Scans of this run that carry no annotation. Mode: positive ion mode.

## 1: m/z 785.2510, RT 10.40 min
143.0716  239; 171.1752  614; 184.0740  459;
195.1023  258; 255.2381  250; 279.2273  266;
339.0782  198; 353.0945  321; 393.1339  938;
394.1389  220; 454.3543  193; 543.3967  391;
663.1520  342; 735.5620  193; 781.5606  198;
782.5748  601; 783.5870  277; 785.2592  1000

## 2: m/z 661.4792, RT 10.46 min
109.1005  114; 203.1505  75; 296.2679  76;
307.1085  63; 309.1288  78; 402.2856  81;
483.2380  79; 495.2748  60; 503.4009  79;
573.2549  104; 641.3577  66; 647.2801  99;
647.3068  104; 647.3793  68; 658.5145  142;
659.3947  85; 659.4339  125; 661.4846  1000

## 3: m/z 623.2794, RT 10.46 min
109.1025  143; 433.2915  203; 448.1924  91;
471.2172  108; 493.1976  118; 507.2596  139;
513.2550  304; 535.2233  149; 563.2631  852;
564.2665  312; 565.2743  106; 566.3118  100;
577.2310  120; 595.2595  140; 620.4514  104;
621.2339  124; 621.3054  145; 623.2852  1000

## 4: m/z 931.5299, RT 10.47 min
172.1267  62; 193.1555  65; 243.2137  67;
283.2648  69; 305.2072  103; 445.3694  63;
477.3364  55; 481.3234  70; 491.2691  57;
578.3657  62; 586.4594  87; 653.3079  186;
654.3295  71; 681.3279  87; 769.4939  106;
929.5253  82; 929.5764  89; 931.5338  1000

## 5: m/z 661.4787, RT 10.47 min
135.1151  74; 144.1059  47; 176.9984  75;
226.9988  74; 265.2737  87; 277.1462  47;
335.2318  61; 365.2692  49; 461.3931  78;
481.3714  74; 485.2497  87; 503.3413  57;
573.2531  99; 623.4131  48; 647.2886  53;
658.5211  60; 659.4101  45; 661.4866  1000

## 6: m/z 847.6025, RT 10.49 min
179.1028  37; 184.0751  28; 185.1334  41;
323.1464  41; 341.3212  31; 433.2454  28;
442.3034  26; 474.3804  45; 487.3704  31;
489.3545  44; 491.3331  46; 555.3199  28;
651.4062  37; 843.6130  36; 844.5815  45;
845.5525  43; 845.5941  73; 847.6066  1000

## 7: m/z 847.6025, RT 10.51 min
133.1020  31; 206.0775  29; 219.0668  25;
245.2230  22; 280.2595  22; 381.1454  30;
409.1336  62; 482.2267  33; 486.3596  26;
488.2841  26; 538.4151  35; 815.5940  39;
827.6310  22; 828.6049  25; 838.3884  22;
844.5945  37; 845.5805  36; 847.6102  1000

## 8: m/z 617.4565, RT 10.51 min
139.0760  75; 155.1229  71; 233.0918  73;
614.4664  57; 614.5231  52; 615.5337  62;
617.4596  1000

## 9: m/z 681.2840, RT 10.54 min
121.1028  139; 177.0511  90; 236.1420  179;
430.2894  131; 448.2971  199; 474.3784  327;
493.2200  283; 579.2582  148; 594.2819  310;
595.2919  138; 597.2977  92; 621.2684  182;
622.2885  97; 649.2569  96; 678.5283  96;
679.4412  113; 679.5867  99; 681.2899  1000

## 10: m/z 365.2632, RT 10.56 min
147.1191  54; 149.0272  119; 280.2646  55;
326.2989  119; 349.2878  46; 363.1576  75;
363.2525  83; 363.2840  147; 365.2646  1000

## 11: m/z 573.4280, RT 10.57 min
116.0642  59; 218.9786  71; 261.2127  62;
263.2348  50; 279.2275  60; 417.2085  81;
443.3737  84; 446.4150  77; 535.3397  58;
541.4515  93; 555.3961  82; 570.5669  57;
571.3638  121; 573.4337  1000

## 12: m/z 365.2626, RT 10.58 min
109.1051  46; 149.0229  194; 267.1753  62;
267.8356  62; 280.2652  87; 280.8466  63;
281.2633  107; 284.2953  46; 309.1372  44;
326.3076  98; 363.2498  70; 365.2656  1000

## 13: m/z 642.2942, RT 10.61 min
343.1260  210; 421.2351  210; 423.2419  304;
460.3964  213; 465.2280  429; 492.2177  222;
502.2404  204; 503.2415  331; 507.2736  240;
508.2825  321; 535.2695  389; 538.2797  297;
551.2542  244; 552.2714  560; 579.2584  303;
639.2831  1000; 640.2809  685; 642.2953  750

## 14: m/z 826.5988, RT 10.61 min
151.0531  92; 184.0710  161; 185.0726  87;
236.1465  132; 431.3303  103; 465.2934  103;
474.3782  413; 475.3884  89; 481.3297  101;
570.3557  94; 588.3804  92; 743.5044  89;
806.5879  203; 808.6068  120; 809.5974  100;
823.5925  177; 824.5969  227; 826.6028  1000

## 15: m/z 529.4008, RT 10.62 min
177.0937  74; 313.1883  50; 329.2285  64;
447.3950  68; 451.3891  56; 464.4229  91;
470.7750  72; 511.2896  70; 512.4506  80;
529.4085  1000

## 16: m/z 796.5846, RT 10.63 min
184.0735  78; 236.1468  124; 365.2598  72;
433.3319  77; 456.3666  72; 472.3600  117;
474.3786  482; 475.3774  93; 542.2208  74;
748.5424  73; 749.5430  108; 777.5656  78;
778.5820  541; 779.5782  133; 780.5787  106;
793.5950  173; 794.5783  282; 796.5928  1000

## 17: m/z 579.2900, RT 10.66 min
159.1166  91; 163.1204  76; 236.2390  96;
447.2200  146; 449.2252  110; 450.2513  82;
521.2205  105; 533.2551  385; 533.3129  99;
534.2547  183; 537.2873  109; 551.3055  94;
561.4016  79; 562.5509  105; 563.5579  80;
576.4341  86; 577.2658  97; 579.2966  1000

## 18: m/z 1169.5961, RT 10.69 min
253.0088  56; 323.1390  61; 441.2086  71;
451.2194  48; 551.2853  95; 588.4845  41;
641.3102  47; 642.3275  43; 651.3314  51;
741.3692  92; 743.3618  67; 751.3807  62;
841.4252  53; 851.4404  42; 868.4445  56;
951.4971  59; 953.4843  49; 1169.6084  1000

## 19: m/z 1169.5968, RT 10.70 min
423.1887  77; 433.1642  57; 441.2095  50;
523.2533  67; 637.4978  58; 644.4174  66;
651.3347  148; 691.4066  87; 741.3693  141;
751.3822  127; 841.4155  54; 851.4479  63;
853.4438  61; 1041.5254  52; 1051.5353  54;
1052.5454  66; 1166.6056  80; 1169.6071  1000

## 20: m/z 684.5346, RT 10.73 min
201.1358  72; 236.1488  476; 325.1106  73;
344.1028  73; 403.2828  86; 446.3167  146;
447.3159  130; 456.3695  145; 463.2357  72;
474.3769  397; 475.3868  126; 523.4302  68;
665.3862  72; 681.2839  76; 681.3651  111;
682.4379  98; 682.5258  138; 684.5391  1000

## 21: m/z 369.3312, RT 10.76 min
93.0705  111; 107.0834  74; 121.0996  298;
133.0986  149; 135.1169  124; 147.1154  86;
161.1308  98; 185.1542  82; 203.1406  75;
209.1887  81; 255.2362  82; 277.2163  1000;
278.2203  249; 279.2187  74; 323.2587  386;
335.3233  113; 351.3234  185; 369.3276  105

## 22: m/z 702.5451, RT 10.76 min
236.1474  153; 391.2790  134; 400.2696  87;
414.2824  81; 432.2954  73; 433.2951  105;
456.3660  114; 474.3770  453; 475.3833  143;
656.5133  78; 670.5227  1000; 671.5286  491;
672.5331  115; 673.5421  330; 674.5378  135;
683.4067  81; 700.5282  120; 702.5463  117

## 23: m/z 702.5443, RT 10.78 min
184.0713  61; 236.1477  204; 400.2676  64;
414.2812  69; 432.2947  120; 435.3085  56;
456.3682  96; 463.3148  59; 474.3788  285;
475.3831  129; 656.5072  55; 670.5233  1000;
671.5271  490; 672.5323  156; 673.5400  237;
674.5483  94; 700.5382  122; 702.5446  65

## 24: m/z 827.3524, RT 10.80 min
311.2949  259; 391.2843  542; 459.3242  1000;
588.3724  227; 593.2454  240; 679.2726  318;
709.2973  274; 710.3045  280; 766.2929  237;
777.5668  286; 795.3397  224; 795.5606  246;
796.3399  343; 806.5993  293; 808.5974  645;
824.6049  726; 825.6006  408; 827.3540  969

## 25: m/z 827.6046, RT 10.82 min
184.0757  164; 311.2939  140; 379.2452  84;
391.2826  183; 392.2888  111; 459.3246  1000;
460.3260  410; 461.3239  163; 463.3838  98;
474.3764  247; 477.3274  126; 502.4027  91;
564.7668  86; 588.3833  138; 811.6006  96;
824.5981  103; 825.5925  229; 827.6093  354

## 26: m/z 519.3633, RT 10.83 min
96.8570  81; 121.0678  102; 135.0451  170;
145.0273  186; 163.0392  1000; 190.1240  77;
204.1425  85; 233.0766  55; 283.1717  63;
283.2579  89; 372.1368  78; 516.4103  78;
517.3597  197

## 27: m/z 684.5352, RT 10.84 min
144.1014  29; 162.1109  30; 236.1496  262;
237.1507  73; 428.3018  56; 429.3042  38;
446.3113  290; 447.3131  85; 448.3250  34;
456.3726  53; 457.3704  19; 474.3802  389;
475.3805  106; 476.3778  39; 563.2715  20;
681.2885  31; 682.2848  22; 684.5395  1000

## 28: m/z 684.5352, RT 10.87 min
236.1488  303; 428.3015  87; 446.3110  237;
447.3173  68; 456.3649  105; 457.3653  34;
474.3770  497; 475.3811  135; 476.3891  43;
479.2104  36; 518.2252  50; 563.2667  65;
608.2534  35; 621.2701  36; 649.2706  42;
681.2886  107; 682.2987  80; 684.5416  1000

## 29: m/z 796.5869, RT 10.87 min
144.1024  49; 236.1486  115; 237.1458  46;
456.3715  96; 474.3793  256; 475.3835  222;
476.3857  74; 502.4069  52; 540.3561  114;
541.3596  71; 558.3633  86; 778.5834  417;
779.5843  223; 780.5900  73; 792.5947  48;
793.5545  49; 794.5695  67; 796.5945  1000

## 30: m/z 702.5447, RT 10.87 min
184.0714  47; 236.1498  150; 414.2853  36;
432.2922  111; 456.3698  92; 457.3674  33;
463.3112  45; 474.3767  375; 475.3802  102;
476.3851  56; 656.5038  79; 670.5241  1000;
671.5272  518; 672.5277  118; 673.5404  123;
674.5452  46; 700.5353  290; 702.5446  80

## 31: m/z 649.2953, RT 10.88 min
420.2321  114; 465.2284  196; 466.2395  100;
492.2111  164; 503.2392  332; 521.2853  123;
547.2694  120; 549.2874  289; 550.2960  139;
551.2614  105; 566.2888  431; 575.2632  671;
576.2681  125; 580.3016  104; 593.2757  142;
607.2898  158; 635.2816  149; 649.3005  1000

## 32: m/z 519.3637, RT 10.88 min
117.0351  56; 124.0135  74; 133.1164  63;
135.0424  110; 145.0315  133; 146.0315  61;
163.0384  1000; 164.0428  216; 165.0437  51;
254.2803  73; 304.3058  54; 325.1789  73;
439.3373  91; 484.3911  91; 498.3812  56;
517.2819  76; 517.3880  175; 519.3631  125

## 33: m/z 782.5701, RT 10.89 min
144.1006  36; 184.0715  78; 236.1479  127;
393.1323  83; 456.3662  106; 457.3651  34;
474.3777  525; 475.3832  127; 476.3845  87;
512.3237  171; 513.3290  44; 748.5358  109;
749.5333  81; 750.5504  493; 751.5519  199;
752.5589  56; 780.5601  164; 782.5781  1000

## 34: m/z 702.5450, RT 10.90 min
144.1015  57; 236.1492  277; 414.2793  48;
432.2946  142; 433.2980  41; 456.3651  100;
457.3735  47; 462.3089  45; 474.3794  435;
475.3817  152; 656.5102  77; 670.5250  1000;
671.5281  420; 672.5312  86; 673.5455  173;
674.5483  105; 700.5343  318; 702.5466  110

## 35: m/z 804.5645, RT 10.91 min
171.1183  60; 184.0741  94; 236.1458  93;
395.1441  64; 409.1419  47; 474.3773  63;
475.3837  44; 502.3526  95; 520.3632  65;
656.5071  44; 685.4256  44; 717.4947  81;
758.4313  44; 776.5570  56; 801.5753  79;
802.5648  99; 802.6429  45; 804.5734  1000

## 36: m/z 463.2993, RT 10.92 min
95.0868  41; 107.0817  77; 121.1005  62;
149.1304  44; 159.1188  77; 191.1015  41;
223.0574  60; 241.1942  69; 381.3527  106;
399.3630  54; 409.3444  43; 427.3549  223;
428.3607  100; 444.3509  56; 445.3692  80;
446.3795  64; 461.3560  114; 463.3038  1000

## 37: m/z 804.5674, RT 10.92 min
144.1011  56; 184.0742  139; 236.1498  93;
378.1859  45; 463.3416  54; 474.3755  60;
497.3806  44; 520.3598  71; 521.3696  48;
526.3736  46; 717.4883  238; 718.5019  76;
719.4985  43; 776.5712  62; 801.5353  61;
801.6118  51; 802.5475  125; 804.5753  1000

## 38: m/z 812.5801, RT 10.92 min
184.0723  214; 200.1291  85; 236.1462  95;
472.3628  178; 474.3770  405; 475.3858  92;
524.3242  83; 534.2654  110; 535.2684  142;
748.5300  87; 749.5380  85; 778.5584  95;
779.5728  90; 780.5610  281; 808.5953  148;
809.5903  181; 810.6041  282; 812.5860  1000

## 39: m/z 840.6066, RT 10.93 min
121.0524  96; 184.0729  94; 217.1006  85;
236.1516  161; 346.1866  91; 441.3987  84;
456.3633  102; 474.3757  278; 581.4637  91;
584.3779  127; 682.6392  157; 714.4805  110;
822.6035  189; 837.4915  90; 837.5997  106;
838.4484  105; 838.5942  175; 840.6131  1000

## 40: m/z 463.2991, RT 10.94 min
141.0554  102; 145.1019  35; 159.1166  46;
199.1647  31; 259.0999  32; 269.1876  33;
279.0658  33; 357.2715  35; 399.3637  55;
409.3390  43; 410.3444  38; 423.3241  38;
427.3589  144; 428.3583  39; 445.3604  72;
445.4316  32; 461.3596  112; 463.3019  1000

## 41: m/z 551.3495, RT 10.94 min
133.0813  81; 133.1027  69; 139.0750  107;
165.0804  69; 167.0709  216; 185.0830  69;
225.0744  200; 226.0810  72; 298.2727  113;
379.2003  89; 437.2108  97; 439.2255  110;
519.6057  75; 535.4100  81; 548.1867  79;
549.3392  1000; 549.5154  90; 551.3528  466

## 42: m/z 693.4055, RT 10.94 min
309.0408  88; 364.0939  80; 365.0964  350;
366.1016  95; 419.1506  49; 433.1594  61;
434.1568  63; 435.1820  52; 473.1974  53;
487.2074  53; 488.2173  97; 489.2230  80;
490.2372  51; 556.2765  54; 557.2836  59;
637.3451  50; 691.3939  94; 693.4133  1000

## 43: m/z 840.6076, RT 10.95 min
184.0748  89; 236.1509  136; 339.0879  88;
456.3698  90; 474.3753  230; 475.3780  111;
522.3724  81; 585.3931  82; 602.3926  111;
713.4700  65; 778.6149  78; 807.6008  91;
811.5997  68; 820.6132  112; 822.6039  195;
823.6064  141; 838.6151  129; 840.6163  1000

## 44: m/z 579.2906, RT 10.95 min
433.2247  93; 447.2150  100; 460.2289  81;
462.2359  110; 521.2531  129; 521.2882  98;
549.2811  214; 550.2898  187; 551.2853  100;
561.2864  261; 562.2885  221; 562.5530  166;
563.2939  90; 576.3770  209; 576.8813  131;
577.2812  1000; 577.3701  108; 579.2916  602

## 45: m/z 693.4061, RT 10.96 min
184.0722  42; 297.0359  56; 309.0355  87;
335.0979  38; 363.0831  36; 364.0886  60;
365.0979  272; 366.1016  67; 405.1380  35;
419.1433  47; 433.1586  69; 445.1592  37;
488.2115  34; 489.2258  54; 647.4271  35;
691.3958  44; 691.4407  44; 693.4116  1000

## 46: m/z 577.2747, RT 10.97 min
208.2059  107; 264.2670  141; 421.2451  162;
433.1966  151; 448.2242  107; 449.2258  106;
475.2151  109; 493.2632  110; 503.2440  166;
521.2554  204; 521.2966  124; 533.2506  111;
549.2842  373; 550.2906  132; 561.2856  298;
562.2884  148; 575.3970  188; 577.2795  1000

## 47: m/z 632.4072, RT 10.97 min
459.2135  87; 473.2329  103; 476.2209  54;
477.2306  39; 485.2348  50; 499.2169  82;
503.2376  73; 513.2250  39; 531.2410  78;
549.2842  122; 559.2711  1000; 578.2874  54;
587.2620  280; 605.2781  55; 619.2913  323;
629.3983  40; 630.4045  67; 632.4079  147

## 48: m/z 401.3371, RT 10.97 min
119.0802  78; 145.0986  71; 157.1026  68;
159.1118  64; 171.1374  66; 173.1300  79;
175.1125  63; 187.1575  96; 201.1683  67;
225.1549  79; 266.2169  92; 306.1562  81;
373.2272  79; 384.3358  125; 385.3024  78;
399.1796  99; 399.3253  94; 401.3396  1000

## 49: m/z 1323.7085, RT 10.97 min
549.3022  31; 553.4054  31; 609.3135  25;
635.2866  70; 636.2785  51; 637.2996  62;
638.3058  60; 649.3065  23; 649.4123  29;
651.4890  23; 653.2948  1000; 654.2993  302;
655.3043  126; 656.3050  91; 657.3176  70;
659.2764  26; 671.4165  36; 693.4086  26

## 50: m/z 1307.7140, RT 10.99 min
559.2675  13; 619.2913  97; 620.2936  52;
621.2993  12; 637.3030  1000; 638.3062  378;
639.3080  104; 640.3140  15

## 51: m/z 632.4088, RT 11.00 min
421.2381  43; 422.2471  55; 459.2161  64;
473.2355  101; 485.2332  71; 486.2030  52;
499.2097  55; 503.2445  91; 517.2248  37;
531.2394  36; 549.2869  81; 559.2704  1000;
560.2719  37; 578.2871  71; 587.2656  232;
591.2873  40; 605.2727  37; 619.2908  324

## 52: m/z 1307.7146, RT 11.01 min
559.2704  12; 619.2919  148; 620.2941  55;
621.2961  12; 637.3032  1000; 638.3055  453;
639.3087  87; 640.3074  15

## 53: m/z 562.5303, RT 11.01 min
133.1034  52; 155.1774  71; 169.1002  75;
175.0273  74; 179.0741  61; 284.0854  79;
391.2080  51; 420.2362  73; 424.3959  166;
452.4102  88; 475.2400  50; 503.2455  209;
504.2671  142; 559.4628  88; 560.4069  69;
560.5611  50; 560.9545  73; 562.5308  1000

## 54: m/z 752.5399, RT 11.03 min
236.1476  400; 457.3850  84; 474.3730  201;
475.3838  120; 494.3445  358; 496.3590  144;
498.3745  100; 722.5598  95; 723.5628  109;
724.5546  87; 730.5621  184; 731.5707  99;
732.5685  144; 733.5829  157; 748.5313  114;
749.5394  209; 750.5518  349; 752.5459  1000

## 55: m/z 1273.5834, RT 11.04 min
498.3347  13; 559.2724  35; 564.2514  13;
587.2757  14; 607.2881  87; 608.2962  40;
610.3118  36; 619.2944  169; 620.2975  73;
620.8170  17; 621.2933  20; 637.3021  1000;
637.5379  12; 638.3046  410; 639.3106  170;
640.3042  31; 659.2845  91; 660.2937  31

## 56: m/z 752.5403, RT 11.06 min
144.0978  79; 184.0726  102; 200.1273  79;
236.1486  441; 237.1527  130; 474.3771  369;
475.3749  93; 476.3326  178; 494.3464  247;
495.3504  184; 708.5497  100; 722.5500  80;
731.5558  102; 748.5436  116; 749.4411  78;
749.5444  217; 750.5547  494; 752.5457  1000

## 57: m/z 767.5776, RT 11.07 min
144.1025  257; 184.0730  1000; 236.1495  344;
456.3650  117; 472.3575  132; 474.3785  420;
500.3954  212; 615.5082  135; 730.5621  106;
746.5519  371; 747.5594  183; 748.5679  227;
763.4418  125; 764.5612  288; 764.6364  195;
765.5663  266; 765.6420  177; 767.5811  460

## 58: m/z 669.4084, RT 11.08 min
109.0993  130; 121.0994  137; 135.1151  161;
149.1335  189; 161.1350  127; 233.0820  161;
285.0403  1000; 286.0428  257; 321.0786  144;
341.0997  351; 391.1506  411; 392.1555  165;
447.2118  332; 465.2231  214; 533.2928  314;
651.4060  238; 652.4053  281; 669.4152  788

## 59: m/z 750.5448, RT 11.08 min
131.0853  57; 144.1012  105; 162.1146  63;
236.1482  353; 237.1512  108; 446.3467  77;
456.3654  122; 474.3790  466; 475.3811  176;
476.3334  120; 494.3480  339; 496.3550  78;
512.3201  157; 513.3304  54; 730.5610  124;
732.5694  153; 748.5427  347; 750.5503  1000

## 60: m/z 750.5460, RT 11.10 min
144.1016  93; 236.1495  341; 313.2723  46;
456.3658  94; 474.3805  602; 475.3832  238;
476.3333  53; 476.3847  72; 494.3448  165;
495.3457  89; 512.3213  200; 513.3264  57;
722.5563  48; 730.5603  88; 732.5756  66;
733.5735  52; 748.5372  98; 750.5508  1000

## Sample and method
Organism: Cyanobacteria
Mass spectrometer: maXis
Preparation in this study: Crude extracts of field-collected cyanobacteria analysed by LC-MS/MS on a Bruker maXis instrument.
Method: maXis LC-MS/MS
Material: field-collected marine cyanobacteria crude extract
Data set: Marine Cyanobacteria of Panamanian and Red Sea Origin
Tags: cyanobacteria
